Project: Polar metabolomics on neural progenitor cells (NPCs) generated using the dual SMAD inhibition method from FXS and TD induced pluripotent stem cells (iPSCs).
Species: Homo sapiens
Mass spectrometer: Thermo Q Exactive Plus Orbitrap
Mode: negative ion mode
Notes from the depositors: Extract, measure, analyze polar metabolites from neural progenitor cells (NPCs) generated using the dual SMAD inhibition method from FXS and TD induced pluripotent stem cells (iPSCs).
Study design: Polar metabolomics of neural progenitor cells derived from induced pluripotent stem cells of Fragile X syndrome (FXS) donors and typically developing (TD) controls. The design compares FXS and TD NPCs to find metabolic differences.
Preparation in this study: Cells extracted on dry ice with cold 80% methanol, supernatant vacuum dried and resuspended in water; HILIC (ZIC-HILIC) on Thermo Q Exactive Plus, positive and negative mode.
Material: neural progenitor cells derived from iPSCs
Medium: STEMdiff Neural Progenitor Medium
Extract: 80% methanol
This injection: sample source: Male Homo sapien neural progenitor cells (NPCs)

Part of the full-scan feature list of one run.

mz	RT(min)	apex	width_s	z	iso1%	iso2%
170.071	6.76	2.5e5	14	-	-	-
112.003	6.76	2.4e5	14	-	-	-
207.052	6.76	2.4e5	20	-	-	-
72.008	6.76	2.4e5	48	-	-	-
175.098	6.76	2.2e5	13	-	-	-
185.057	6.76	2.1e5	8	-	-	-
83.032	6.76	2.1e5	17	-	-	-
96.019	6.76	2.0e5	8	-	-	-
218.022	6.76	2.0e5	8	-	-	-
195.067	6.76	1.9e5	17	-	-	-
129.045	6.76	1.9e5	7	-	-	-
297.153	6.76	1.9e5	60	-	-	-
399.097	6.76	1.9e5	11	-	-	-
247.095	6.76	1.8e5	10	-	-	-
156.031	6.76	1.6e5	6	-	-	-
279.100	6.76	1.6e5	34	-	-	-
260.115	6.76	1.6e5	14	-	-	-
339.200	6.76	1.5e5	78	-	-	-
391.155	6.77	2.4e5	13	1	26	-
440.148	6.77	2.2e5	14	1	20	-
354.032	6.79	1.2e6	12	1	14	6
115.029	6.79	4.7e5	14	-	-	-
170.046	6.79	4.7e5	18	-	-	-
227.105	6.79	4.7e5	10	-	-	-
230.068	6.79	4.4e5	14	-	-	-
240.089	6.79	4.1e5	14	-	-	-
180.041	6.79	3.3e5	18	-	-	-
246.100	6.79	3.1e5	13	-	-	-
257.079	6.79	2.9e5	8	-	-	-
238.085	6.79	2.7e5	8	-	-	-
226.110	6.79	2.4e5	18	-	-	-
233.068	6.79	2.0e5	10	-	-	-
279.164	6.79	2.0e5	72	-	-	-
265.085	6.79	1.7e5	14	-	-	-
212.094	6.81	8.5e5	18	-	-	-
203.057	6.81	7.5e5	18	-	-	-
242.041	6.81	4.5e5	16	-	-	-
215.068	6.81	3.6e5	18	-	-	-
186.067	6.81	2.6e5	11	-	-	-
122.054	6.81	2.4e5	13	-	-	-
163.050	6.81	2.2e5	13	-	-	-
124.059	6.81	2.0e5	45	-	-	-
308.013	6.81	1.6e5	20	-	-	-
225.089	6.84	1.3e6	13	-	-	-
228.089	6.84	1.1e6	14	-	-	-
160.062	6.84	1.1e6	14	-	-	-
191.093	6.84	1.0e6	18	-	-	-
162.078	6.84	9.0e5	18	-	-	-
241.084	6.84	7.3e5	13	-	-	-
232.084	6.84	6.9e5	8	-	-	-
199.073	6.84	6.5e5	18	-	-	-
176.082	6.84	6.5e5	20	-	-	-
239.105	6.84	6.4e5	13	-	-	-
229.084	6.84	6.3e5	13	-	-	-
188.093	6.84	6.3e5	18	-	-	-
226.073	6.84	6.0e5	13	-	-	-
217.073	6.84	5.7e5	17	-	-	-
180.077	6.84	5.6e5	18	-	-	-
95.060	6.84	5.4e5	23	-	-	-
253.085	6.84	5.2e5	12	-	-	-
201.089	6.84	5.2e5	18	-	-	-
132.039	6.84	5.0e5	17	-	-	-
187.073	6.84	4.9e5	18	-	-	-
223.073	6.84	4.8e5	14	-	-	-
252.100	6.84	4.6e5	13	-	-	-
174.041	6.84	4.6e5	13	-	-	-
267.100	6.84	4.5e5	8	-	-	-
72.992	6.84	4.3e5	14	-	-	-
158.054	6.84	4.1e5	40	-	-	-
182.056	6.84	4.0e5	18	-	-	-
93.044	6.84	3.9e5	18	-	-	-
197.057	6.84	3.9e5	13	-	-	-
231.100	6.84	3.9e5	10	-	-	-
119.043	6.84	3.8e5	13	-	-	-
164.057	6.84	3.8e5	16	-	-	-
123.038	6.84	3.5e5	14	-	-	-
129.029	6.84	3.5e5	17	-	-	-
269.116	6.84	3.4e5	14	-	-	-
127.014	6.84	3.4e5	18	-	-	-
259.095	6.84	3.4e5	8	-	-	-
215.057	6.84	3.3e5	18	-	-	-
266.116	6.84	3.3e5	14	-	-	-
227.068	6.84	3.3e5	13	-	-	-
160.070	6.84	3.1e5	45	-	-	-
221.068	6.84	3.0e5	11	-	-	-
222.078	6.84	2.9e5	10	-	-	-
73.015	6.84	2.8e5	18	-	-	-
93.027	6.84	2.8e5	14	-	-	-
199.081	6.84	2.6e5	17	-	-	-
154.025	6.84	2.5e5	18	-	-	-
254.105	6.84	2.5e5	11	-	-	-
296.127	6.84	2.5e5	14	-	-	-
215.105	6.84	2.5e5	11	-	-	-
201.041	6.84	2.4e5	16	-	-	-
148.070	6.84	2.4e5	31	-	-	-
181.073	6.84	2.4e5	7	-	-	-
217.109	6.84	2.1e5	10	-	-	-
228.100	6.84	2.1e5	6	-	-	-
82.048	6.84	2.0e5	10	-	-	-
132.029	6.84	2.0e5	10	-	-	-
125.054	6.84	1.9e5	16	-	-	-
254.116	6.84	1.9e5	10	-	-	-
233.104	6.84	1.8e5	10	-	-	-
234.063	6.84	1.8e5	4	-	-	-
102.018	6.84	1.8e5	17	-	-	-
148.087	6.84	1.8e5	6	-	-	-
224.058	6.84	1.7e5	11	-	-	-
298.106	6.84	1.7e5	13	-	-	-
223.083	6.84	1.7e5	11	-	-	-
169.061	6.84	1.7e5	9	-	-	-
308.127	6.84	1.6e5	28	-	-	-
232.120	6.84	1.6e5	8	-	-	-
289.106	6.84	1.6e5	8	-	-	-
135.970	6.84	1.5e5	23	-	-	-
309.122	6.84	1.5e5	13	-	-	-
254.080	6.84	1.4e5	8	-	-	-
73.028	6.86	2.4e5	33	-	-	-
170.996	6.88	7.2e5	26	-	-	-
90.970	6.88	2.6e5	38	-	-	-
171.138	6.88	2.5e5	112	-	-	-
154.946	6.91	6.9e5	68	-	-	-
162.959	6.91	2.6e5	16	-	-	-
143.070	6.91	1.6e5	26	-	-	-
360.088	6.93	1.9e5	11	-	-	-
182.963	6.93	1.8e5	13	-	-	-
122.966	6.93	1.6e5	26	-	-	-
117.020	6.95	8.1e5	6	-	-	-
100.984	6.95	4.0e5	91	-	-	-
74.992	6.95	2.7e5	31	-	-	-
192.041	6.95	1.7e5	6	-	-	-
188.046	6.95	1.6e5	6	-	-	-
101.034	6.95	1.6e5	33	-	-	-
228.932	6.95	1.5e5	9	-	-	-
348.087	6.98	4.6e5	10	1	22	4
95.979	7.00	4.7e5	166	-	-	-
173.957	7.00	2.6e5	61	-	-	-
212.075	7.00	1.9e5	60	-	-	-
157.086	7.00	1.6e5	36	-	-	-
268.104	7.05	2.6e5	14	-	-	-
141.016	7.05	1.8e5	9	-	-	-
185.111	7.05	1.5e5	13	-	-	-
117.020	7.07	5.0e5	7	-	-	-
71.012	7.10	4.2e5	21	-	-	-
206.103	7.10	3.8e5	17	-	-	-
187.098	7.10	2.1e5	27	-	-	-
282.034	7.10	2.1e5	13	-	-	-
171.102	7.10	1.7e5	31	-	-	-
222.098	7.10	1.6e5	10	-	-	-
171.077	7.10	1.4e5	10	-	-	-
283.030	7.10	6.0e5	15	1	4	3
113.023	7.12	5.2e5	16	-	-	-
361.008	7.12	5.2e5	17	-	-	-
366.109	7.12	4.1e5	10	-	-	-
163.069	7.12	1.5e5	16	-	-	-
103.998	7.12	1.5e5	36	-	-	-
322.083	7.14	5.0e5	9	-	-	-
327.057	7.14	3.3e5	13	-	-	-
129.029	7.14	2.6e5	14	-	-	-
316.097	7.14	2.5e5	10	-	-	-
243.063	7.14	1.7e5	14	-	-	-
82.048	7.14	1.6e5	14	-	-	-
85.003	7.14	1.6e5	14	-	-	-
239.004	7.17	4.5e5	17	-	-	-
334.992	7.17	3.2e5	16	1	10	7
315.094	7.17	2.7e5	11	-	-	-
288.056	7.17	2.5e5	13	-	-	-
153.016	7.17	2.0e5	13	-	-	-
196.073	7.17	1.7e5	13	-	-	-
195.067	7.17	1.6e5	13	-	-	-
383.114	7.17	2.0e5	13	1	17	-
316.981	7.17	2.0e5	17	-	-	-
290.088	7.19	4.4e5	11	1	16	-
106.036	7.19	2.2e5	11	-	-	-
102.055	7.19	1.9e5	71	-	-	-
78.958	7.19	1.6e5	20	-	-	-
146.046	7.21	3.2e5	20	-	-	-
121.003	7.21	2.6e5	17	-	-	-
100.998	7.21	2.0e5	17	-	-	-
164.038	7.21	1.9e5	6	-	-	-
92.013	7.21	1.6e5	11	-	-	-
162.959	7.21	1.6e5	10	-	-	-
83.032	7.21	1.5e5	14	-	-	-
190.035	7.21	1.5e5	21	-	-	-
132.029	7.21	1.5e5	7	-	-	-
102.018	7.21	1.5e5	7	-	-	-
126.066	7.21	1.5e5	9	-	-	-
124.047	7.24	1.8e5	30	-	-	-
182.963	7.24	1.4e5	10	-	-	-
211.001	7.29	7.9e5	10	-	-	-
117.020	7.29	6.9e5	14	-	-	-
205.159	7.29	2.7e5	61	-	-	-
260.980	7.29	1.7e5	10	-	-	-
181.051	7.29	1.7e5	10	-	-	-
167.045	7.29	1.6e5	16	-	-	-
272.944	7.31	3.4e5	8	-	-	-
270.946	7.31	3.2e5	8	-	-	-
170.832	7.33	5.0e5	11	-	-	-
303.002	7.33	3.5e5	7	-	-	-
172.829	7.33	2.5e5	9	-	-	-
258.982	7.33	2.1e5	10	-	-	-
78.917	7.36	1.2e6	11	-	-	-
195.810	7.36	5.9e5	13	-	-	-
252.884	7.36	5.0e5	9	-	-	-
168.835	7.36	3.3e5	10	-	-	-
216.036	7.36	2.5e5	11	-	-	-
83.012	7.36	1.6e5	31	-	-	-
171.831	7.36	1.6e5	6	-	-	-
332.860	7.36	1.5e5	10	-	-	-
330.862	7.36	1.5e5	10	-	-	-
325.095	7.36	1.7e5	7	-	-	-
197.807	7.38	8.5e5	13	-	-	-
254.882	7.38	5.5e5	7	-	-	-
260.998	7.38	5.1e5	5	-	-	-
199.804	7.38	5.0e5	11	-	-	-
328.169	7.38	3.7e5	21	1	20	-
293.027	7.38	3.3e5	5	-	-	-
169.833	7.38	3.1e5	19	-	-	-
305.045	7.38	3.0e5	10	-	-	-
259.059	7.38	2.0e5	9	-	-	-
369.121	7.38	1.5e5	9	-	-	-
294.179	7.38	1.4e5	43	-	-	-
262.996	7.39	3.5e5	6	-	-	-
291.067	7.40	2.4e5	10	-	-	-
167.836	7.40	2.3e5	14	-	-	-
360.087	7.40	2.0e5	7	-	-	-
165.836	7.40	1.9e5	13	-	-	-
238.007	7.40	1.6e5	6	-	-	-
239.003	7.41	3.8e5	7	-	-	-
372.142	7.41	1.6e5	9	-	-	-
209.934	7.43	1.2e6	20	-	-	-
136.876	7.43	5.6e5	9	-	-	-
233.924	7.43	4.1e5	17	-	-	-
76.987	7.43	2.9e5	7	-	-	-
212.928	7.43	2.8e5	11	-	-	-
371.137	7.43	2.4e5	9	-	-	-
140.871	7.43	2.2e5	6	-	-	-
129.029	7.43	2.2e5	9	-	-	-
134.864	7.43	1.8e5	21	-	-	-
288.909	7.43	1.3e6	20	-	-	-
418.113	7.43	4.3e5	10	1	18	34
445.158	7.45	9.3e5	7	1	20	-
138.874	7.45	6.4e5	10	-	-	-
289.070	7.45	5.9e5	9	1	10	-
371.009	7.45	5.1e5	7	1	16	-
362.027	7.45	4.6e5	7	-	-	-
389.020	7.45	4.5e5	9	-	-	-
162.842	7.45	4.2e5	19	-	-	-
388.023	7.45	3.1e5	7	-	-	-
370.012	7.45	2.8e5	9	-	-	-
475.111	7.45	2.8e5	6	-	-	-
145.061	7.45	2.7e5	7	-	-	-
441.000	7.45	2.3e5	7	1	24	-
295.050	7.45	2.0e5	13	-	-	-
110.925	7.45	1.9e5	9	-	-	-
290.906	7.45	1.6e5	17	-	-	-
190.035	7.45	1.6e5	10	-	-	-
243.045	7.45	1.5e5	4	-	-	-
267.035	7.46	4.2e5	10	-	-	-
249.024	7.46	1.6e5	10	-	-	-
466.997	7.46	1.5e5	9	-	-	-
207.068	7.48	1.4e6	13	-	-	-
134.882	7.48	8.1e5	14	-	-	-
152.883	7.48	5.9e5	19	-	-	-
150.886	7.48	4.7e5	21	-	-	-
180.033	7.48	3.6e5	6	-	-	-
266.804	7.48	3.1e5	10	-	-	-
406.902	7.48	3.1e5	12	1	22	-
210.842	7.48	3.1e5	16	-	-	-
206.072	7.48	2.7e5	9	-	-	-
364.023	7.48	2.2e5	11	-	-	-
220.101	7.48	2.2e5	13	-	-	-
288.120	7.48	2.2e5	16	-	-	-
199.170	7.48	2.0e5	6	-	-	-
311.042	7.48	2.0e5	10	-	-	-
268.801	7.48	4.1e5	16	-	-	-
448.986	7.48	2.0e5	10	1	19	-
220.048	7.50	5.2e5	13	1	22	-
190.892	7.50	3.7e5	11	-	-	-
270.798	7.50	3.1e5	16	-	-	-
192.889	7.50	3.1e5	11	-	-	-
348.087	7.50	3.0e5	11	-	-	-
154.880	7.50	2.2e5	6	-	-	-
320.092	7.50	7.0e5	8	1	13	-
329.923	7.52	1.0e6	15	-	-	-
311.912	7.52	1.0e6	15	-	-	-
246.057	7.52	7.8e5	15	-	-	-
275.935	7.52	4.9e5	15	-	-	-
169.097	7.52	4.7e5	17	-	-	-
440.873	7.52	3.7e5	15	1	33	34
396.865	7.52	3.1e5	16	-	-	-
110.898	7.52	2.8e5	13	-	-	-
145.013	7.52	2.6e5	13	-	-	-
269.014	7.52	2.1e5	11	-	-	-
439.876	7.52	2.0e5	13	-	-	-
157.086	7.52	1.8e5	6	-	-	-
301.932	7.52	1.6e5	13	-	-	-
377.114	7.52	1.5e5	13	-	-	-
336.899	7.53	1.3e6	16	-	-	-
335.902	7.53	3.3e5	17	-	-	-
236.928	7.53	2.9e5	10	-	-	-
356.916	7.53	2.8e5	13	-	-	-
316.902	7.53	1.7e5	16	-	-	-
334.913	7.53	1.5e5	16	-	-	-
146.866	7.55	1.2e6	14	-	-	-
217.083	7.55	1.0e6	14	-	-	-
234.931	7.55	6.8e5	11	-	-	-
199.953	7.55	4.6e5	11	-	-	-
220.083	7.55	4.5e5	10	-	-	-
108.901	7.55	4.5e5	14	-	-	-
107.037	7.55	4.2e5	24	-	-	-
148.863	7.55	4.1e5	14	-	-	-
310.902	7.55	3.4e5	16	1	20	-
277.931	7.55	3.3e5	15	-	-	-
200.950	7.55	2.9e5	10	-	-	-
189.041	7.55	2.8e5	13	-	-	-
209.067	7.55	2.7e5	10	-	-	-
221.068	7.55	2.7e5	6	-	-	-
180.041	7.55	2.4e5	6	-	-	-
164.065	7.55	2.4e5	11	-	-	-
106.044	7.55	2.3e5	13	-	-	-
434.893	7.55	2.2e5	16	-	-	-
134.942	7.55	2.1e5	11	-	-	-
122.054	7.55	2.1e5	6	-	-	-
254.080	7.55	1.6e5	11	-	-	-
240.065	7.55	1.6e5	4	-	-	-
307.080	7.55	1.5e5	17	-	-	-
380.906	7.55	5.0e5	13	1	26	16
302.928	7.55	3.1e5	10	-	-	-
370.869	7.55	1.6e5	13	1	32	-
399.144	7.57	1.1e6	13	-	-	-
379.909	7.57	2.5e5	13	-	-	-
242.961	7.57	2.2e5	10	-	-	-
233.934	7.57	2.0e5	10	-	-	-
242.068	7.57	1.9e5	10	-	-	-
284.126	7.57	1.8e5	13	-	-	-
271.131	7.57	1.7e5	4	-	-	-
235.931	7.57	1.7e5	10	-	-	-
239.115	7.58	2.6e5	10	-	-	-
286.880	7.58	1.7e5	9	-	-	-
87.007	7.59	1.3e6	11	-	-	-
144.869	7.59	1.1e6	14	-	-	-
197.957	7.59	1.1e6	13	-	-	-
331.919	7.59	1.1e6	16	-	-	-
78.958	7.59	9.8e5	14	-	-	-
321.049	7.59	9.3e5	9	1	13	-
257.925	7.59	6.5e5	14	-	-	-
254.939	7.59	6.5e5	11	-	-	-
132.945	7.59	5.4e5	13	-	-	-
346.891	7.59	4.8e5	13	1	14	47
259.921	7.59	4.6e5	13	-	-	-
174.946	7.59	4.4e5	14	-	-	-
251.945	7.59	4.2e5	12	-	-	-
154.946	7.59	3.8e5	19	-	-	-
279.034	7.59	3.6e5	9	-	-	-
337.898	7.59	3.4e5	16	-	-	-
253.942	7.59	3.1e5	11	-	-	-
234.921	7.59	2.6e5	17	-	-	-
260.918	7.59	2.5e5	14	-	-	-
278.929	7.59	1.7e5	16	-	-	-
358.912	7.59	1.5e5	10	-	-	-
288.877	7.59	1.5e5	10	-	-	-
435.893	7.59	1.4e5	13	-	-	-
280.030	7.60	1.4e6	7	-	-	-
245.125	7.60	9.1e5	9	1	10	-
333.916	7.60	3.0e5	15	-	-	-
248.054	7.60	2.6e5	16	-	-	-
400.148	7.60	2.0e5	13	-	-	-
347.103	7.60	1.7e5	11	-	-	-
390.886	7.60	1.5e5	17	-	-	-
172.957	7.62	1.2e6	19	-	-	-
250.093	7.62	1.1e6	9	1	8	-
137.046	7.62	1.0e6	10	-	-	-
104.024	7.62	1.0e6	10	-	-	-
326.065	7.62	9.5e5	11	1	14	28
132.019	7.62	9.2e5	11	-	-	-
130.050	7.62	9.2e5	11	-	-	-
192.066	7.62	8.5e5	18	-	-	-
151.061	7.62	8.2e5	11	-	-	-
172.028	7.62	7.6e5	10	-	-	-
109.003	7.62	7.5e5	6	-	-	-
116.034	7.62	7.3e5	49	-	-	-
117.020	7.62	7.2e5	10	-	-	-
135.030	7.62	6.9e5	10	-	-	-
177.041	7.62	6.2e5	10	-	-	-
241.084	7.62	5.8e5	6	-	-	-
123.030	7.62	5.5e5	9	-	-	-
118.003	7.62	5.4e5	10	-	-	-
112.984	7.62	5.1e5	26	-	-	-
156.040	7.62	4.8e5	11	-	-	-
227.069	7.62	4.8e5	5	-	-	-
84.019	7.62	4.7e5	13	-	-	-
88.003	7.62	4.6e5	17	-	-	-
105.018	7.62	4.5e5	18	-	-	-
236.000	7.62	4.4e5	7	-	-	-
186.043	7.62	4.4e5	10	-	-	-
344.110	7.62	4.4e5	5	-	-	-
146.045	7.62	4.2e5	17	-	-	-
182.056	7.62	4.1e5	10	-	-	-
119.035	7.62	4.1e5	9	-	-	-
184.028	7.62	4.0e5	4	-	-	-
